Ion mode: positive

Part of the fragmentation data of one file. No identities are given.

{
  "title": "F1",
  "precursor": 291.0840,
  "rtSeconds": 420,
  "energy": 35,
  "peakList": {"159.033": 49, "162.037": 72, "168.102": 1000, "169.105": 128, "177.043": 90, "203.059": 278, "221.070": 237, "244.917": 67, "245.092": 93, "247.085": 654, "262.927": 66, "265.096": 127, "267.993": 90, "272.128": 72}
}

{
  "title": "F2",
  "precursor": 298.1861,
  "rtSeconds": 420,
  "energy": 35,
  "peakList": {"136.062": 41, "211.040": 54, "253.128": 1000, "254.131": 68, "282.097": 48}
}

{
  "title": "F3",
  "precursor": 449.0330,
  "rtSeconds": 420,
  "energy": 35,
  "peakList": {"369.076": 1000, "370.079": 129, "405.014": 82}
}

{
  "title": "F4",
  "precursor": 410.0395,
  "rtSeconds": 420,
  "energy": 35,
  "peakList": {"304.022": 58, "312.059": 145, "322.034": 55, "365.020": 42, "365.050": 72, "382.027": 1000, "383.030": 45, "383.061": 188, "400.035": 44}
}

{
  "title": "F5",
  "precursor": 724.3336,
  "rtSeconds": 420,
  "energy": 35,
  "peakList": {"388.146": 1000, "442.230": 240, "595.286": 238, "627.045": 411, "629.252": 287, "645.056": 375, "666.299": 243, "666.633": 243, "689.990": 294, "690.325": 290, "693.652": 260, "699.322": 587, "699.656": 691, "699.990": 411}
}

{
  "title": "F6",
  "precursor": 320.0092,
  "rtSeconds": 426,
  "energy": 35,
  "peakList": {"186.020": 148, "203.003": 64, "234.024": 61, "234.993": 397, "259.087": 142, "263.040": 58, "275.082": 93, "278.983": 169, "292.999": 65, "296.993": 1000, "297.996": 94, "303.077": 289, "303.142": 105, "309.045": 60}
}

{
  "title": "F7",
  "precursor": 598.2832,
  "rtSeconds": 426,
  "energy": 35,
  "peakList": {"383.192": 211, "419.054": 449, "437.049": 320, "455.061": 144, "469.732": 200, "470.190": 135, "498.243": 1000, "498.744": 346, "500.994": 257, "540.752": 141, "554.767": 424, "555.268": 194, "589.279": 306, "589.779": 153}
}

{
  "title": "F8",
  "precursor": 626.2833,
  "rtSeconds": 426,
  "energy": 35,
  "peakList": {"286.139": 135, "383.192": 316, "397.070": 515, "451.011": 133, "540.241": 137, "553.261": 986, "554.264": 222, "554.767": 1000, "555.268": 449, "568.751": 334, "569.252": 168, "590.765": 194, "617.279": 127, "617.782": 133}
}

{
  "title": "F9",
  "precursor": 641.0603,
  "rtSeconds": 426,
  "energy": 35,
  "peakList": {"385.071": 252, "386.074": 41, "410.039": 137, "462.002": 43, "465.027": 1000, "466.032": 66, "561.102": 174}
}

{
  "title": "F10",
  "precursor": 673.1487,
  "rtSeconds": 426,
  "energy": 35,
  "peakList": {"348.053": 552, "348.080": 1000, "349.055": 57, "349.083": 87, "496.973": 92, "497.020": 135, "497.078": 172, "497.125": 279, "498.083": 52, "593.040": 148, "593.101": 219, "594.105": 57}
}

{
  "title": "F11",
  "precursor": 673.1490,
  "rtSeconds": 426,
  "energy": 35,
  "peakList": {"349.056": 144, "349.083": 275, "496.973": 240, "497.020": 374, "497.078": 667, "497.125": 1000, "498.081": 126, "498.127": 191, "593.041": 342, "593.101": 487, "594.044": 62, "594.105": 108}
}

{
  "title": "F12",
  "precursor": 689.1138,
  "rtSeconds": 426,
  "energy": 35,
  "peakList": {"364.047": 202, "382.026": 159, "382.058": 267, "450.011": 178, "450.052": 281, "495.045": 184, "495.091": 267, "514.057": 323, "514.106": 491, "522.027": 190, "522.078": 297, "540.036": 684, "540.089": 1000, "671.136": 200}
}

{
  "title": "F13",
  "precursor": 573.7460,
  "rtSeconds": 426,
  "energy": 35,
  "peakList": {"204.087": 272, "335.147": 106, "370.666": 1000, "371.168": 368, "397.067": 296, "397.920": 602, "398.070": 96, "399.076": 100, "399.169": 92, "463.200": 115, "472.206": 194, "529.060": 77, "564.740": 878, "565.241": 379}
}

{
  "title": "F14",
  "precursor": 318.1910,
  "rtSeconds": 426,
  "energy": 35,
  "peakList": {"111.082": 150, "129.094": 70, "139.079": 150, "144.105": 55, "175.101": 1000, "176.104": 59, "241.099": 91, "241.115": 88, "260.112": 87, "260.130": 86}
}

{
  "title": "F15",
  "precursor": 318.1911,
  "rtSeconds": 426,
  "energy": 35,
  "peakList": {"157.013": 1000, "158.020": 54, "241.017": 823}
}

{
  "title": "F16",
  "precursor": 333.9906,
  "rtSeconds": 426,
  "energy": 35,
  "peakList": {"157.050": 125, "210.006": 171, "253.995": 64, "275.082": 101, "289.097": 164, "290.102": 53, "291.017": 71, "293.044": 269, "311.056": 58, "311.124": 75, "315.979": 523, "317.092": 165, "317.120": 127, "333.990": 1000}
}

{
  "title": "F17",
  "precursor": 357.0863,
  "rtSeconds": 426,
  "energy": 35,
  "peakList": {"277.118": 1000, "278.121": 82}
}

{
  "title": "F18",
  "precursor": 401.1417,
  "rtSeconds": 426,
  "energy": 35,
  "peakList": {"199.025": 57, "223.099": 107, "226.077": 80, "226.104": 271, "226.118": 775, "321.079": 526, "321.103": 1000, "322.082": 67, "322.107": 132, "383.112": 97, "383.145": 160, "383.175": 60, "383.206": 89, "386.040": 102}
}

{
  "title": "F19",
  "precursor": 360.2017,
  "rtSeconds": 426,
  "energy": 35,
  "peakList": {"135.083": 44, "163.078": 55, "181.090": 58, "199.101": 51, "245.096": 62, "265.096": 1000, "266.099": 58, "283.106": 55}
}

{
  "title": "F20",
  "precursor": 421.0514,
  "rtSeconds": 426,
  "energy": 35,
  "peakList": {"213.123": 36, "244.097": 39, "245.101": 46, "245.128": 27, "246.112": 110, "300.834": 37, "340.827": 33, "377.019": 33, "377.051": 80, "394.077": 43, "402.121": 31, "403.041": 114, "404.043": 29, "421.051": 1000}
}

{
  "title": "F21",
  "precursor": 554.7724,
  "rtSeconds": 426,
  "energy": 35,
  "peakList": {"186.076": 98, "204.087": 694, "348.929": 92, "374.908": 106, "375.916": 916, "376.070": 392, "376.919": 127, "392.919": 414, "393.921": 114, "444.227": 97, "457.911": 248, "469.732": 127, "545.766": 1000, "546.267": 196}
}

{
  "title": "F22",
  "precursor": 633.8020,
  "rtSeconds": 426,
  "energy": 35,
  "peakList": {"357.177": 141, "394.074": 171, "454.229": 306, "470.188": 162, "472.995": 284, "505.251": 241, "533.762": 1000, "534.263": 432, "590.055": 151, "590.286": 375, "590.787": 254, "617.425": 175, "624.796": 354, "625.297": 172}
}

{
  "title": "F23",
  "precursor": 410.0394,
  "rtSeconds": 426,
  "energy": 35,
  "peakList": {"234.154": 62, "304.022": 56, "312.035": 58, "312.059": 106, "322.034": 54, "364.017": 59, "365.020": 40, "365.050": 72, "382.026": 1000, "383.030": 103, "383.061": 178, "400.035": 110, "400.070": 182}
}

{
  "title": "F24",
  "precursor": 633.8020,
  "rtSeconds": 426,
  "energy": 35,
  "peakList": {"357.177": 156, "454.229": 339, "470.188": 169, "472.995": 202, "505.251": 261, "533.761": 1000, "534.263": 472, "590.285": 443, "590.787": 272, "612.298": 140, "615.791": 140, "617.425": 145, "624.796": 344, "625.297": 169}
}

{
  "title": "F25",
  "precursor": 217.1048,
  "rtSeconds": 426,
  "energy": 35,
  "peakList": {"113.964": 124, "176.001": 356, "189.102": 276, "192.033": 194, "193.990": 348, "194.011": 817, "194.974": 68, "194.998": 1000, "198.113": 467, "199.108": 97, "200.071": 213, "210.044": 359, "212.001": 111, "212.985": 67}
}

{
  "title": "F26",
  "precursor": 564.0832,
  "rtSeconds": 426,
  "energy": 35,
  "peakList": {"340.051": 47, "384.084": 50, "412.035": 1000, "413.038": 159, "484.972": 577, "502.982": 117, "533.128": 46, "546.919": 115}
}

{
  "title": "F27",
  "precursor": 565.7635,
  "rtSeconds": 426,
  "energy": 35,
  "peakList": {"186.076": 67, "204.087": 336, "390.903": 61, "412.035": 131, "413.038": 293, "414.040": 59, "455.218": 124, "484.969": 503, "485.973": 193, "502.983": 78, "546.917": 117, "547.955": 175, "556.757": 1000, "557.259": 249}
}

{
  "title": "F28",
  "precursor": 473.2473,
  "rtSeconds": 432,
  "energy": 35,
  "peakList": {"150.128": 627, "297.138": 1000, "298.142": 135, "345.131": 205, "375.038": 86, "375.917": 216, "376.070": 247, "383.093": 158, "392.919": 436, "393.921": 113, "394.045": 79, "413.039": 399, "432.531": 139, "433.034": 72}
}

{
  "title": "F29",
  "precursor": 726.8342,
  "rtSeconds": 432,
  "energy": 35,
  "peakList": {"327.129": 64, "345.140": 99, "383.192": 114, "554.767": 572, "555.268": 270, "555.769": 48, "598.282": 62, "647.050": 1000, "648.053": 49, "683.318": 68, "708.823": 88, "709.328": 64, "717.828": 160, "718.329": 66}
}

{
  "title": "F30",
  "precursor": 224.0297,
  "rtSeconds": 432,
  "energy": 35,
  "peakList": {"166.078": 171, "169.089": 231, "178.086": 191, "181.043": 624, "182.027": 242, "182.962": 173, "200.973": 236, "205.086": 198, "205.097": 170, "205.990": 189, "206.081": 398, "206.118": 1000, "206.998": 372, "224.029": 226}
}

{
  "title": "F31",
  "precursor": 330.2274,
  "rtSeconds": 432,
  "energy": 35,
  "peakList": {"123.118": 1000, "124.122": 72, "151.114": 126, "155.071": 156, "165.051": 70, "169.126": 665, "183.062": 53, "228.150": 55, "228.165": 131, "254.136": 174, "254.153": 364, "271.161": 82, "298.129": 111, "298.151": 212}
}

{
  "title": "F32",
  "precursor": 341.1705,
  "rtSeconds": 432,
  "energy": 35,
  "peakList": {"136.078": 450, "144.104": 69, "238.113": 1000, "239.117": 76, "264.076": 450, "265.097": 80, "297.189": 73}
}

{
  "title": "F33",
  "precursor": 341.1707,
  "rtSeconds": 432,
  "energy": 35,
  "peakList": {"136.078": 307, "162.058": 50, "180.069": 333, "238.098": 211, "238.113": 111, "264.094": 1000, "283.109": 47, "297.190": 41}
}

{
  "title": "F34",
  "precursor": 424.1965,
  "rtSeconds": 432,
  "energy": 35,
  "peakList": {"215.135": 63, "233.132": 109, "233.147": 239, "247.150": 60, "248.043": 75, "248.060": 126, "248.098": 95, "249.079": 87, "249.158": 405, "249.174": 1000, "344.054": 70, "345.033": 117, "345.060": 232, "364.905": 55}
}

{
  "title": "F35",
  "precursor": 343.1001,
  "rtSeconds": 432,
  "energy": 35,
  "peakList": {"167.068": 1000, "168.071": 43, "217.032": 42, "229.155": 66, "283.165": 82}
}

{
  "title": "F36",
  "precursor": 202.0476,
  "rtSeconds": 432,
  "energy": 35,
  "peakList": {"178.998": 898, "179.008": 1000, "179.991": 233, "180.010": 45, "184.047": 43}
}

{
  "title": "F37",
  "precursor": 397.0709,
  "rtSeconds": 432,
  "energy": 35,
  "peakList": {"192.033": 122, "218.012": 200, "236.023": 486, "254.034": 145, "309.091": 131, "327.102": 1000, "328.105": 129, "340.049": 70, "345.112": 74, "353.081": 610, "354.084": 67, "358.060": 58, "371.091": 128, "397.071": 143}
}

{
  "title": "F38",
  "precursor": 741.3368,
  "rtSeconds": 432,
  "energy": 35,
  "peakList": {"286.140": 649, "372.151": 401, "383.192": 1000, "440.214": 474, "564.928": 834, "582.940": 769, "642.278": 383, "648.297": 675, "648.798": 377, "683.975": 459, "684.307": 509, "697.312": 383, "702.982": 731, "703.316": 713}
}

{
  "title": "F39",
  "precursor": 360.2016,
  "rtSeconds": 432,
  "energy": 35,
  "peakList": {"265.114": 1000}
}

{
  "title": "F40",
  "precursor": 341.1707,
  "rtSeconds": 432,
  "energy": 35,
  "peakList": {"136.078": 297, "144.104": 43, "264.094": 1000, "265.079": 41, "265.097": 56, "282.086": 192, "283.109": 52, "297.190": 45}
}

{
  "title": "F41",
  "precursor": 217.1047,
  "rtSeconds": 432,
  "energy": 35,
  "peakList": {"70.065": 160, "72.081": 283, "84.081": 83, "118.086": 85, "120.081": 77, "172.097": 815, "174.103": 67, "188.106": 110, "190.086": 75, "198.113": 236, "199.097": 109, "200.071": 77, "200.092": 1000, "200.128": 73}
}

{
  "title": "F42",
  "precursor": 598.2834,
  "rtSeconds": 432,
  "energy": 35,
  "peakList": {"286.140": 144, "383.193": 218, "419.054": 430, "437.049": 364, "455.061": 154, "469.732": 229, "498.243": 1000, "498.745": 397, "500.994": 259, "540.751": 170, "554.767": 406, "555.268": 237, "589.279": 346, "589.779": 176}
}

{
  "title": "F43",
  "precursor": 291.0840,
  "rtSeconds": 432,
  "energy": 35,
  "peakList": {"164.986": 136, "168.102": 1000, "169.105": 125, "182.996": 121, "183.080": 48, "201.091": 44, "244.917": 149, "248.901": 50, "262.927": 137, "272.128": 77, "273.123": 166, "274.092": 94}
}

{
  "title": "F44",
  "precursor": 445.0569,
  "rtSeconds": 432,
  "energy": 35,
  "peakList": {"249.019": 54, "250.027": 214, "265.955": 75, "287.100": 84, "293.023": 58, "294.017": 1000, "295.020": 74, "311.020": 113, "312.027": 88, "341.034": 222, "401.067": 291, "403.882": 50, "424.030": 89, "425.031": 60}
}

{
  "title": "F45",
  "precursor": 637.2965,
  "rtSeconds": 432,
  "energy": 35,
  "peakList": {"199.116": 55, "201.132": 82, "258.174": 1000, "259.178": 42, "259.195": 227, "435.198": 111, "435.237": 177}
}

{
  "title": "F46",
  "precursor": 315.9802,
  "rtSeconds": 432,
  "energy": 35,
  "peakList": {"141.055": 96, "188.068": 114, "198.896": 74, "216.123": 117, "218.012": 407, "236.023": 893, "254.034": 246, "256.154": 88, "257.102": 146, "272.025": 448, "275.011": 73, "292.999": 111, "298.142": 100, "315.979": 1000}
}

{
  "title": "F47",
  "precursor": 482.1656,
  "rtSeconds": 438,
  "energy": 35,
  "peakList": {"306.099": 1000, "307.066": 146}
}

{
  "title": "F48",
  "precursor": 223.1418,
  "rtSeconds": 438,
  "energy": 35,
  "peakList": {"149.023": 283, "178.086": 1000, "182.081": 536, "196.043": 234, "197.997": 292, "200.972": 333, "205.086": 442, "205.097": 409, "205.133": 315, "206.081": 538, "206.101": 237, "206.118": 311, "217.982": 256, "218.980": 583}
}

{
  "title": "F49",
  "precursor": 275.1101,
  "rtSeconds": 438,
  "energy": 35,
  "peakList": {"201.127": 55, "217.105": 1000, "218.108": 59}
}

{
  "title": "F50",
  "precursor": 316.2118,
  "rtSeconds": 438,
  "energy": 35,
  "peakList": {"95.087": 308, "109.103": 611, "119.088": 900, "138.103": 107, "141.058": 115, "155.110": 588, "240.123": 124, "240.139": 108, "257.130": 234, "257.147": 236, "258.029": 107, "299.075": 187, "299.092": 1000, "299.113": 202}
}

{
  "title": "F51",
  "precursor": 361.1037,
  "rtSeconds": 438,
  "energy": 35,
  "peakList": {"185.071": 1000, "186.074": 84}
}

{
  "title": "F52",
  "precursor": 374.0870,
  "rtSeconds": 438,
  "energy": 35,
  "peakList": {"299.042": 528, "299.064": 1000}
}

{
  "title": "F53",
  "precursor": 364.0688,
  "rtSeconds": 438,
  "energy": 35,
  "peakList": {"188.032": 42, "188.070": 52, "189.038": 1000, "198.020": 61, "203.948": 54, "252.059": 62, "283.105": 63, "305.157": 60, "309.181": 56, "322.058": 93, "340.881": 55, "345.202": 43, "347.069": 43}
}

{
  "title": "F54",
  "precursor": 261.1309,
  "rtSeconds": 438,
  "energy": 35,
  "peakList": {"120.081": 132, "201.112": 53, "216.088": 1000, "216.113": 170, "229.049": 83, "237.908": 50, "239.023": 43, "243.079": 66, "243.101": 45, "243.115": 66, "244.064": 205, "244.096": 50, "256.049": 66, "256.998": 55}
}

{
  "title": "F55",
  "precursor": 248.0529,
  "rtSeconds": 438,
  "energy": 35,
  "peakList": {"103.058": 144, "129.066": 201, "136.076": 272, "193.122": 135, "215.130": 98, "219.113": 97, "225.008": 158, "226.001": 192, "230.081": 105, "230.102": 251, "230.139": 217, "230.175": 304, "231.993": 103, "233.141": 1000}
}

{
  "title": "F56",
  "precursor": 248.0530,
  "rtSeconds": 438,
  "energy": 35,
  "peakList": {"103.058": 123, "129.066": 293, "136.076": 339, "193.122": 162, "202.107": 123, "206.998": 179, "212.164": 129, "219.113": 147, "225.008": 304, "226.001": 418, "230.102": 427, "230.139": 197, "230.175": 1000, "231.993": 196}
}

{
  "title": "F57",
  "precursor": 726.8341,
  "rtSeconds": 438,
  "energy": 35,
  "peakList": {"327.130": 117, "345.140": 181, "383.192": 193, "469.732": 94, "554.767": 1000, "555.268": 506, "555.770": 99, "598.283": 121, "647.051": 503, "683.317": 125, "708.823": 168, "709.327": 121, "717.828": 257, "718.329": 112}
}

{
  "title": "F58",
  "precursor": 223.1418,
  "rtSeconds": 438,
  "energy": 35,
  "peakList": {"114.066": 251, "178.086": 679, "181.043": 260, "182.081": 309, "197.997": 491, "198.969": 388, "199.971": 492, "200.969": 1000, "205.086": 504, "205.097": 413, "206.012": 260, "206.081": 413, "208.953": 423, "218.980": 246}
}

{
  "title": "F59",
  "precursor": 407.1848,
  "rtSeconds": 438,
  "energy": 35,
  "peakList": {"185.081": 1000, "218.085": 86, "231.063": 153, "231.122": 79, "232.096": 202, "246.079": 90, "260.095": 139, "273.062": 485, "278.142": 289, "302.105": 302, "306.100": 329, "328.049": 197, "348.111": 85, "390.122": 163}
}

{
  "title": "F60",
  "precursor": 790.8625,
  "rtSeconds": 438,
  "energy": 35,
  "peakList": {"345.140": 93, "511.251": 179, "568.273": 111, "618.796": 1000, "619.297": 546, "628.278": 93, "662.313": 102, "690.823": 90, "693.279": 112, "727.288": 110, "747.347": 93, "772.852": 144, "773.354": 115, "781.857": 193}
}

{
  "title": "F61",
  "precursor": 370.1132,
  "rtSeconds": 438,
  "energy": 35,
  "peakList": {"134.062": 290, "162.058": 1000, "182.121": 261, "192.058": 388, "192.070": 1000, "195.089": 544, "206.073": 236, "206.086": 586, "255.141": 260, "256.144": 209, "324.093": 299, "324.118": 565, "343.056": 206, "352.114": 319}
}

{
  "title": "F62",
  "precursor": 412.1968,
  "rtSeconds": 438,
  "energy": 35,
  "peakList": {"218.154": 60, "236.165": 1000, "237.168": 71, "325.063": 139, "328.050": 180, "340.050": 536, "341.053": 79, "368.045": 68, "394.186": 153}
}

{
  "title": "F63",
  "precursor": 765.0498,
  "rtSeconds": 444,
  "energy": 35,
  "peakList": {"330.997": 57, "353.018": 238, "371.029": 81, "391.018": 398, "450.985": 1000, "451.989": 85, "491.049": 373, "529.050": 686, "530.052": 71, "627.262": 80, "645.272": 340, "646.275": 97, "667.081": 148, "667.991": 126}
}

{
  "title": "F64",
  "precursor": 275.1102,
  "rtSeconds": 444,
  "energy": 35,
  "peakList": {"149.059": 59, "196.112": 42, "201.127": 96, "215.107": 241, "216.110": 52, "217.105": 1000, "217.122": 559, "218.108": 62, "218.126": 119, "257.177": 59}
}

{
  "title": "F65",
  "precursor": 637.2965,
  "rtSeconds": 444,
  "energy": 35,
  "peakList": {"199.116": 58, "201.131": 74, "258.174": 1000, "259.177": 98, "259.195": 45, "434.170": 64, "434.195": 700, "435.198": 94, "435.237": 154}
}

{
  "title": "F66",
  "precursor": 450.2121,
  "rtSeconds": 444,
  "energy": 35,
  "peakList": {"274.155": 1000, "275.079": 119}
}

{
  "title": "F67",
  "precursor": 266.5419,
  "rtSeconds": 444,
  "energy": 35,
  "peakList": {"105.034": 378, "137.060": 129, "139.039": 86, "179.003": 123, "180.066": 1000, "181.069": 85, "221.102": 54, "221.128": 58, "237.007": 71, "243.044": 126, "248.091": 83, "248.128": 161, "249.087": 54, "249.124": 123}
}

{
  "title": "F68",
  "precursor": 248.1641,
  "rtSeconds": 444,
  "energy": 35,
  "peakList": {"233.148": 1000}
}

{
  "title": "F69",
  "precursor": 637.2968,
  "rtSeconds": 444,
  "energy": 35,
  "peakList": {"258.192": 1000, "259.178": 49, "259.195": 104, "435.198": 50, "435.237": 77}
}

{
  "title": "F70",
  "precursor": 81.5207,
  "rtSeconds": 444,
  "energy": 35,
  "peakList": {"56.965": 129, "61.007": 69, "70.013": 435, "79.018": 1000}
}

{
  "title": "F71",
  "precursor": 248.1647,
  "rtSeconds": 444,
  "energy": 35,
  "peakList": {"85.030": 97, "86.033": 45, "150.095": 109, "186.086": 58, "186.097": 55, "187.091": 49, "187.102": 57, "188.094": 124, "188.105": 135, "215.124": 172, "215.137": 192, "234.137": 1000}
}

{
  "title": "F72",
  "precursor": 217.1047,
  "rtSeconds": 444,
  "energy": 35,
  "peakList": {"84.081": 171, "161.082": 297, "181.018": 224, "182.073": 181, "188.070": 282, "189.077": 1000, "189.102": 189, "193.045": 159, "194.012": 139, "198.113": 295, "199.061": 174, "199.087": 134, "200.071": 988, "212.023": 167}
}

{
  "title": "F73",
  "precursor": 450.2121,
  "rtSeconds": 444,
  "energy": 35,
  "peakList": {"256.176": 54, "274.169": 1000, "432.218": 43}
}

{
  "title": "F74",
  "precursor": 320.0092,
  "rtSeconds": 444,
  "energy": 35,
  "peakList": {"159.047": 46, "234.993": 412, "241.002": 57, "260.004": 47, "261.079": 43, "274.119": 171, "278.982": 252, "292.049": 46, "296.993": 1000, "297.996": 93, "301.117": 60, "302.114": 92, "302.174": 91, "302.982": 69}
}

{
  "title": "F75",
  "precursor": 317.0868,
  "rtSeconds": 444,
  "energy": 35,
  "peakList": {"109.103": 163, "126.034": 198, "137.099": 99, "139.090": 96, "142.061": 1000, "239.120": 193, "239.135": 197, "257.036": 93, "257.053": 94, "257.130": 106, "257.147": 99, "299.092": 69, "299.113": 64, "300.111": 116}
}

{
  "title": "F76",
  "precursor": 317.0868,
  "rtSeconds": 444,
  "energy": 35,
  "peakList": {"141.051": 1000}
}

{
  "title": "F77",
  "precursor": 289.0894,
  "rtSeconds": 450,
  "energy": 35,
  "peakList": {"231.066": 1000}
}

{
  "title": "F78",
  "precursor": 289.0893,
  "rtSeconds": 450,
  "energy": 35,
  "peakList": {"231.060": 1000}
}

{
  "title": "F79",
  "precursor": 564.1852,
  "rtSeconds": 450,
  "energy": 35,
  "peakList": {"388.137": 1000}
}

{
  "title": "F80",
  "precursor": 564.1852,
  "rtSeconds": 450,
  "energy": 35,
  "peakList": {"388.094": 1000}
}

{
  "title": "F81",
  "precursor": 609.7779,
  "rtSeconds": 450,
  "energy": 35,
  "peakList": {"438.198": 62, "470.851": 53, "524.744": 1000, "525.245": 545, "525.746": 98, "553.257": 91, "561.252": 108, "561.754": 60, "592.263": 95, "595.780": 152, "596.281": 84, "600.773": 594, "601.271": 513, "601.769": 165}
}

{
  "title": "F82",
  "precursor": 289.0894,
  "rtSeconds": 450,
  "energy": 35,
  "peakList": {"231.036": 1000}
}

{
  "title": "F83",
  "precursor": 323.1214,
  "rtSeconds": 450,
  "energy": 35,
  "peakList": {"123.054": 106, "151.050": 468, "152.034": 1000, "169.061": 388, "176.072": 189, "177.056": 226, "195.055": 210, "195.067": 529, "278.088": 457, "278.108": 897, "279.111": 98, "305.120": 132, "307.085": 479, "307.107": 928}
}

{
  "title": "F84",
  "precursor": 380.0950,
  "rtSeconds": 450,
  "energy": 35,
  "peakList": {"218.048": 1000}
}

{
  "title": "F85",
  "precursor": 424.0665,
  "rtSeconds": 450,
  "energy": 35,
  "peakList": {"248.041": 129, "248.171": 123, "302.109": 109, "302.130": 133, "304.000": 111, "304.022": 211, "322.009": 110, "322.033": 186, "346.035": 128, "364.017": 646, "364.047": 1000, "383.030": 118, "383.061": 187, "400.069": 145}
}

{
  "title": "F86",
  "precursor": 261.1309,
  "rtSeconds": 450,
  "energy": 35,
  "peakList": {"132.102": 153, "136.076": 346, "180.102": 84, "182.081": 1000, "215.117": 103, "216.068": 125, "216.114": 116, "220.064": 201, "233.022": 103, "233.036": 132, "233.128": 213, "237.908": 102, "244.063": 282, "244.096": 154}
}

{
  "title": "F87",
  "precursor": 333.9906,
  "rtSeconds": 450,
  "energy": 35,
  "peakList": {"157.050": 50, "201.033": 24, "202.070": 24, "210.006": 90, "251.995": 23, "253.996": 30, "293.045": 52, "294.018": 20, "315.980": 487, "316.983": 39, "333.990": 1000}
}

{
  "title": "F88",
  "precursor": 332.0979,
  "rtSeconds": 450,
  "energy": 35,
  "peakList": {"121.029": 91, "139.039": 1000, "140.042": 42, "157.050": 79, "208.006": 80, "251.995": 309, "252.018": 49, "270.006": 45, "285.123": 47, "314.085": 112}
}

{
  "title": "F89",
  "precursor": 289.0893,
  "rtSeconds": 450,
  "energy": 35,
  "peakList": {"231.031": 1000}
}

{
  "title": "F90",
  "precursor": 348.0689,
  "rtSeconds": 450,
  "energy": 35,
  "peakList": {"171.958": 1000}
}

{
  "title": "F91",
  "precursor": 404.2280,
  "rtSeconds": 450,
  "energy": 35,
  "peakList": {"189.095": 188, "207.094": 268, "207.106": 678, "225.103": 283, "225.117": 678, "291.110": 278, "291.131": 563, "310.123": 172, "310.146": 336, "327.154": 211, "364.017": 218, "364.046": 368, "382.027": 589, "382.058": 1000}
}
